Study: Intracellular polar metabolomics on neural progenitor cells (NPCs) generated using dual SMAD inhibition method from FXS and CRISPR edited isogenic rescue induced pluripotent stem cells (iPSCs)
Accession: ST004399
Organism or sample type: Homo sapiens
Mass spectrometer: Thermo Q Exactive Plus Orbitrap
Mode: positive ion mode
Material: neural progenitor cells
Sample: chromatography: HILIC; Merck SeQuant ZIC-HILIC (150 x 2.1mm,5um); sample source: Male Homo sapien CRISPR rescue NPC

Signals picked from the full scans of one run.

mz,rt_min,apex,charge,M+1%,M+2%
294.202,9.30,1.3e5,-,-,-
204.134,9.30,1.1e5,-,-,-
247.106,9.30,9.2e4,-,-,-
183.079,9.30,7.6e4,-,-,-
215.102,9.30,7.4e4,-,-,-
82.014,9.30,6.8e4,-,-,-
112.095,9.30,6.8e4,-,-,-
190.097,9.30,6.6e4,-,-,-
148.108,9.30,4.9e4,-,-,-
250.093,9.32,4.0e5,-,-,-
399.144,9.32,3.8e5,1,37,-
280.186,9.32,2.5e5,-,-,-
234.077,9.32,2.0e5,-,-,-
330.072,9.32,1.8e5,-,-,-
209.149,9.32,1.7e5,-,-,-
142.097,9.32,1.4e5,-,-,-
264.191,9.32,1.3e5,-,-,-
106.114,9.32,1.2e5,-,-,-
144.113,9.32,1.1e5,-,-,-
347.167,9.32,8.3e4,-,-,-
198.124,9.32,8.0e4,-,-,-
143.039,9.32,7.9e4,-,-,-
156.149,9.32,6.3e4,-,-,-
200.139,9.32,5.4e4,-,-,-
164.070,9.32,4.9e4,-,-,-
114.103,9.35,3.6e5,-,-,-
250.051,9.35,2.8e5,-,-,-
221.186,9.35,2.4e5,-,-,-
316.190,9.35,2.4e5,-,-,-
194.129,9.35,1.8e5,-,-,-
385.059,9.35,1.6e5,-,-,-
146.165,9.35,1.5e5,-,-,-
187.071,9.35,1.5e5,-,-,-
191.186,9.35,1.2e5,-,-,-
241.985,9.35,1.2e5,-,-,-
158.129,9.35,1.1e5,-,-,-
91.054,9.35,9.8e4,-,-,-
218.150,9.35,9.3e4,-,-,-
222.181,9.35,9.2e4,-,-,-
132.149,9.35,8.8e4,-,-,-
222.112,9.35,8.2e4,-,-,-
483.183,9.35,7.7e4,-,-,-
161.128,9.35,7.4e4,-,-,-
142.134,9.35,6.5e4,-,-,-
197.092,9.35,5.5e4,-,-,-
232.140,9.37,1.8e5,-,-,-
89.108,9.37,1.2e5,-,-,-
364.994,9.37,1.0e5,-,-,-
173.128,9.37,7.7e4,-,-,-
562.235,9.37,5.2e4,-,-,-
466.020,9.39,2.7e5,-,-,-
532.187,9.39,2.4e5,-,-,-
325.092,9.39,1.7e5,-,-,-
150.077,9.39,1.3e5,-,-,-
277.199,9.39,1.1e5,-,-,-
469.105,9.39,1.1e5,-,-,-
221.000,9.39,8.1e4,-,-,-
120.966,9.39,8.1e4,-,-,-
205.022,9.39,7.5e4,-,-,-
220.003,9.42,6.1e5,-,-,-
343.012,9.42,5.6e5,-,-,-
164.008,9.42,5.0e5,-,-,-
164.118,9.42,4.2e5,-,-,-
424.064,9.42,3.1e5,-,-,-
182.129,9.42,2.3e5,-,-,-
305.027,9.42,2.1e5,-,-,-
251.166,9.42,1.4e5,-,-,-
142.020,9.42,1.0e5,-,-,-
277.061,9.42,8.5e4,-,-,-
185.128,9.42,6.9e4,-,-,-
137.107,9.42,6.3e4,-,-,-
140.082,9.44,2.2e5,-,-,-
139.098,9.44,1.5e5,-,-,-
589.029,9.44,8.7e4,-,-,-
492.008,9.44,7.0e4,-,-,-
129.055,9.44,6.7e4,-,-,-
279.677,9.44,5.1e4,-,-,-
103.087,9.44,5.0e4,-,-,-
171.138,9.44,4.4e4,-,-,-
444.960,9.44,4.3e4,-,-,-
329.661,9.46,2.3e5,-,-,-
422.978,9.46,2.3e5,-,-,-
163.098,9.46,9.2e4,-,-,-
221.076,9.46,8.7e4,-,-,-
348.070,9.46,6.1e4,-,-,-
168.113,9.46,5.7e4,-,-,-
388.341,9.46,4.8e4,-,-,-
545.986,9.49,1.4e5,-,-,-
209.059,9.49,1.4e5,-,-,-
383.217,9.49,6.9e4,-,-,-
708.255,9.49,5.8e4,-,-,-
122.096,9.49,4.4e4,-,-,-
299.970,9.51,3.2e5,-,-,-
311.090,9.51,8.8e4,-,-,-
217.082,9.51,8.7e4,-,-,-
178.072,9.51,7.3e4,-,-,-
502.944,9.54,2.0e5,-,-,-
305.098,9.54,9.9e4,-,-,-
275.934,9.54,9.6e4,-,-,-
410.122,9.54,8.1e4,-,-,-
118.082,9.54,7.5e4,-,-,-
118.065,9.54,6.9e4,-,-,-
424.101,9.54,5.9e4,-,-,-
291.074,9.54,5.9e4,-,-,-
379.936,9.56,2.9e5,-,-,-
176.961,9.56,1.6e5,-,-,-
256.927,9.56,1.1e5,-,-,-
296.498,9.56,1.0e5,-,-,-
439.902,9.56,7.3e4,-,-,-
519.869,9.56,6.7e4,-,-,-
118.090,9.56,6.0e4,-,-,-
268.089,9.56,5.6e4,-,-,-
335.073,9.58,6.2e5,1,12,-
459.902,9.58,3.5e5,-,-,-
91.029,9.58,1.2e5,-,-,-
357.933,9.58,8.2e4,-,-,-
119.086,9.58,8.1e4,-,-,-
373.911,9.58,7.8e4,-,-,-
248.087,9.58,7.7e4,-,-,-
310.095,9.58,5.5e4,-,-,-
219.134,9.58,4.7e4,-,-,-
184.065,9.61,2.1e5,-,-,-
127.058,9.61,1.1e5,-,-,-
216.088,9.61,1.1e5,-,-,-
109.029,9.61,7.5e4,-,-,-
599.835,9.61,6.9e4,-,-,-
263.081,9.61,6.0e4,-,-,-
290.145,9.61,5.7e4,-,-,-
481.884,9.61,5.2e4,-,-,-
88.040,9.61,5.0e4,-,-,-
187.144,9.61,5.0e4,-,-,-
270.064,9.61,4.9e4,-,-,-
168.102,9.61,3.9e4,-,-,-
336.894,9.63,3.1e5,-,-,-
184.066,9.63,1.5e5,-,-,-
134.027,9.63,1.5e5,-,-,-
239.148,9.63,9.1e4,-,-,-
482.996,9.63,7.5e4,-,-,-
300.983,9.63,7.5e4,-,-,-
414.883,9.63,6.6e4,-,-,-
556.793,9.63,6.4e4,-,-,-
259.956,9.63,4.8e4,-,-,-
470.143,9.63,4.1e4,-,-,-
261.037,9.63,4.1e4,-,-,-
282.064,9.65,4.3e5,-,-,-
416.860,9.65,3.6e5,-,-,-
267.064,9.65,1.3e5,-,-,-
160.043,9.65,1.1e5,-,-,-
110.027,9.65,5.2e4,-,-,-
259.190,9.65,4.6e4,-,-,-
304.161,9.68,7.7e4,-,-,-
73.085,9.68,5.3e4,-,-,-
184.108,9.68,5.0e4,-,-,-
430.861,9.68,4.4e4,-,-,-
140.107,9.68,4.0e4,-,-,-
133.079,9.68,4.0e4,-,-,-
319.072,9.70,3.3e5,-,-,-
132.115,9.70,9.0e4,-,-,-
500.023,9.70,5.0e4,-,-,-
462.066,9.73,1.3e5,-,-,-
476.826,9.73,8.1e4,-,-,-
258.662,9.73,7.5e4,-,-,-
175.086,9.73,4.8e4,-,-,-
245.113,9.73,4.0e4,-,-,-
97.040,9.73,3.9e4,-,-,-
150.077,9.75,1.3e5,-,-,-
438.117,9.75,1.2e5,-,-,-
253.147,9.75,4.6e4,-,-,-
75.058,9.75,3.9e4,-,-,-
150.112,9.75,3.8e4,-,-,-
112.051,9.77,5.5e5,-,-,-
389.131,9.77,3.8e5,1,20,-
394.091,9.77,1.9e5,-,-,-
396.860,9.77,1.3e5,-,-,-
243.026,9.77,1.0e5,-,-,-
316.894,9.77,8.8e4,-,-,-
247.140,9.77,7.1e4,-,-,-
191.081,9.77,5.4e4,-,-,-
358.875,9.77,5.1e4,-,-,-
483.175,9.77,4.5e4,-,-,-
100.051,9.77,4.3e4,-,-,-
454.112,9.80,1.1e5,-,-,-
273.036,9.80,9.8e4,-,-,-
219.005,9.80,7.0e4,-,-,-
438.842,9.80,6.2e4,-,-,-
174.076,9.80,5.3e4,-,-,-
365.207,9.80,4.9e4,-,-,-
89.060,9.80,4.9e4,-,-,-
144.102,9.82,4.8e4,-,-,-
220.118,9.82,4.7e4,-,-,-
360.139,9.82,4.5e4,-,-,-
461.187,9.85,6.0e5,1,20,-
277.103,9.85,2.5e5,-,-,-
276.155,9.85,1.3e5,-,-,-
380.111,9.85,8.1e4,-,-,-
104.112,9.85,7.8e4,-,-,-
353.118,9.85,6.0e4,-,-,-
440.132,9.85,4.6e4,-,-,-
97.029,9.87,2.7e5,-,-,-
105.104,9.87,1.1e5,-,-,-
205.082,9.87,1.0e5,-,-,-
136.055,9.87,8.3e4,-,-,-
156.138,9.87,6.8e4,-,-,-
313.175,9.87,4.7e4,-,-,-
203.006,9.89,2.9e5,-,-,-
104.111,9.89,2.0e5,-,-,-
170.081,9.89,1.4e5,-,-,-
212.106,9.89,1.2e5,-,-,-
134.118,9.89,9.7e4,-,-,-
303.047,9.89,9.1e4,-,-,-
462.219,9.89,7.5e4,-,-,-
198.027,9.92,3.3e5,-,-,-
239.106,9.92,2.9e5,-,-,-
213.123,9.92,2.6e5,-,-,-
725.925,9.92,9.7e4,-,-,-
212.084,9.92,8.7e4,-,-,-
230.149,9.92,8.0e4,-,-,-
151.061,9.92,7.2e4,-,-,-
346.125,9.92,6.4e4,-,-,-
106.111,9.92,5.5e4,-,-,-
197.128,9.92,5.0e4,-,-,-
169.133,9.92,5.0e4,-,-,-
627.948,9.94,4.6e5,1,24,-
348.139,9.94,4.5e5,1,16,-
218.984,9.94,3.3e5,-,-,-
567.061,9.94,2.3e5,-,-,-
567.969,9.94,1.9e5,-,-,-
298.114,9.94,1.8e5,-,-,-
184.066,9.94,1.7e5,-,-,-
589.044,9.94,1.1e5,-,-,-
586.976,9.94,1.1e5,-,-,-
553.060,9.94,1.0e5,-,-,-
649.021,9.94,8.6e4,-,-,-
114.103,9.94,7.3e4,-,-,-
161.096,9.94,6.9e4,-,-,-
248.112,9.94,6.9e4,-,-,-
103.087,9.94,5.8e4,-,-,-
124.052,9.94,5.4e4,-,-,-
234.076,9.94,5.4e4,-,-,-
570.998,9.96,5.4e5,1,32,20
136.056,9.96,1.6e5,-,-,-
274.971,9.96,1.1e5,-,-,-
319.113,9.96,1.0e5,-,-,-
119.035,9.96,9.9e4,-,-,-
546.998,9.96,9.8e4,-,-,-
292.982,9.96,9.1e4,-,-,-
156.065,9.96,6.5e4,-,-,-
88.040,9.96,5.5e4,-,-,-
420.106,9.99,3.1e5,1,21,-
176.037,9.99,1.9e5,-,-,-
307.032,9.99,9.7e4,-,-,-
215.094,9.99,6.9e4,-,-,-
126.066,9.99,5.0e4,-,-,-
873.090,10.01,3.3e5,1,22,-
205.154,10.01,3.3e5,-,-,-
932.150,10.01,1.6e5,-,-,-
232.083,10.01,1.6e5,-,-,-
398.068,10.01,1.2e5,-,-,-
206.102,10.01,8.9e4,-,-,-
366.324,10.01,8.1e4,-,-,-
164.070,10.01,6.3e4,-,-,-
131.082,10.01,6.1e4,-,-,-
311.090,10.01,5.6e4,-,-,-
137.059,10.04,4.8e5,-,-,-
577.184,10.04,3.3e5,-,-,-
91.523,10.04,3.0e5,-,-,-
134.027,10.04,2.7e5,-,-,-
134.026,10.04,2.4e5,-,-,-
116.017,10.04,1.7e5,-,-,-
470.143,10.04,1.6e5,-,-,-
84.042,10.04,1.5e5,-,-,-
895.060,10.04,1.1e5,-,-,-
365.872,10.04,1.0e5,-,-,-
380.111,10.04,6.2e4,-,-,-
731.185,10.06,6.0e5,1,33,-
88.022,10.06,4.0e5,-,-,-
712.007,10.06,2.8e5,-,-,-
267.107,10.06,2.4e5,-,-,-
295.660,10.06,1.8e5,-,-,-
174.022,10.06,1.7e5,-,-,-
191.066,10.06,1.2e5,-,-,-
348.086,10.06,1.2e5,-,-,-
119.085,10.06,9.5e4,-,-,-
143.118,10.06,8.7e4,-,-,-
220.027,10.06,8.3e4,-,-,-
118.091,10.06,6.8e4,-,-,-
98.060,10.08,4.5e5,-,-,-
988.110,10.08,1.8e5,-,-,-
830.839,10.08,1.7e5,-,-,-
349.069,10.08,1.2e5,-,-,-
82.014,10.08,8.2e4,-,-,-
100.022,10.08,8.1e4,-,-,-
618.323,10.11,5.7e5,-,-,-
706.654,10.11,3.2e5,-,-,-
830.589,10.11,2.2e5,-,-,-
766.544,10.11,1.6e5,-,-,-
538.083,10.11,1.4e5,-,-,-
274.014,10.11,1.0e5,-,-,-
712.078,10.13,3.9e5,-,-,-
248.076,10.13,3.5e5,-,-,-
766.622,10.13,2.8e5,-,-,-
830.505,10.13,2.5e5,-,-,-
766.928,10.13,2.4e5,-,-,-
823.426,10.13,2.1e5,3,160,-
375.114,10.13,8.8e4,-,-,-
706.511,10.15,5.6e5,-,-,-
823.593,10.15,3.6e5,3,85,-
618.448,10.15,3.5e5,-,-,-
830.755,10.15,2.1e5,-,-,-
414.161,10.15,1.1e5,-,-,-
711.791,10.15,1.0e5,-,-,-
72.045,10.15,5.3e4,-,-,-
617.697,10.18,5.4e5,1,22,-
705.795,10.18,3.8e5,1,40,-
766.774,10.18,2.9e5,-,-,-
744.082,10.18,2.5e5,1,28,-
711.934,10.18,2.5e5,-,-,-
618.574,10.18,1.9e5,-,-,-
393.708,10.18,1.8e5,-,-,-
243.026,10.18,1.3e5,-,-,-
830.337,10.18,1.1e5,3,207,-
225.016,10.18,1.0e5,-,-,-
905.913,10.18,1.0e5,-,-,-
712.362,10.18,9.2e4,-,-,-
261.037,10.18,8.8e4,-,-,-
119.085,10.18,7.7e4,-,-,-
82.066,10.18,7.3e4,-,-,-
105.074,10.18,4.2e4,-,-,-
712.149,10.20,2.4e5,-,-,-
711.863,10.20,2.2e5,-,-,-
127.039,10.20,2.0e5,-,-,-
712.220,10.20,1.5e5,-,-,-
88.040,10.20,1.5e5,-,-,-
767.006,10.20,1.4e5,-,-,-
767.083,10.20,9.2e4,-,-,-
200.037,10.20,8.7e4,-,-,-
325.046,10.20,8.5e4,-,-,-
333.058,10.20,8.0e4,-,-,-
378.187,10.20,7.8e4,-,-,-
247.106,10.20,7.6e4,-,-,-
905.824,10.23,1.4e5,-,-,-
348.070,10.23,1.4e5,-,-,-
341.020,10.23,1.1e5,-,-,-
440.152,10.23,8.1e4,-,-,-
446.117,10.23,7.0e4,-,-,-
250.051,10.23,7.0e4,-,-,-
309.075,10.23,7.0e4,-,-,-
157.061,10.23,6.2e4,-,-,-
210.087,10.23,5.9e4,-,-,-
158.045,10.25,5.9e5,-,-,-
102.055,10.25,5.5e5,-,-,-
269.076,10.25,3.3e5,-,-,-
263.087,10.25,2.8e5,-,-,-
241.082,10.25,2.6e5,-,-,-
766.698,10.25,2.1e5,-,-,-
343.053,10.25,2.0e5,-,-,-
824.095,10.25,1.9e5,-,-,-
408.161,10.25,9.6e4,-,-,-
195.076,10.25,7.2e4,-,-,-
392.166,10.25,5.2e4,-,-,-
76.274,10.25,5.2e4,-,-,-
631.170,10.27,1.7e5,-,-,-
136.039,10.27,1.4e5,-,-,-
206.024,10.27,1.4e5,-,-,-
88.040,10.27,1.4e5,-,-,-
681.068,10.27,7.4e4,-,-,-
154.050,10.27,7.2e4,-,-,-
85.029,10.27,5.9e4,-,-,-
277.103,10.30,3.2e5,-,-,-
766.853,10.30,1.6e5,-,-,-
245.076,10.30,1.0e5,-,-,-
181.061,10.30,9.2e4,-,-,-
198.079,10.30,8.6e4,-,-,-
152.082,10.30,4.6e4,-,-,-
319.132,10.32,1.5e5,-,-,-
509.154,10.32,1.0e5,-,-,-
161.096,10.32,6.3e4,-,-,-
119.035,10.32,5.9e4,-,-,-
336.894,10.34,8.0e4,-,-,-
120.091,10.34,7.3e4,-,-,-
100.051,10.34,4.7e4,-,-,-
175.144,10.37,2.3e5,-,-,-
404.025,10.37,1.1e5,-,-,-
206.081,10.37,6.5e4,-,-,-
681.211,10.39,7.6e4,-,-,-
290.145,10.39,7.5e4,-,-,-
262.139,10.39,7.2e4,-,-,-
212.104,10.39,6.2e4,-,-,-
137.107,10.39,5.3e4,-,-,-
150.055,10.39,4.9e4,-,-,-
336.140,10.42,4.9e5,1,15,-
134.045,10.42,3.7e5,-,-,-
291.082,10.42,3.5e5,-,-,-
130.123,10.42,7.3e4,-,-,-
136.076,10.42,5.8e4,-,-,-
187.144,10.42,5.3e4,-,-,-
105.074,10.42,4.6e4,-,-,-
127.050,10.42,4.2e4,-,-,-
178.086,10.42,4.1e4,-,-,-
395.086,10.44,3.9e5,-,-,-
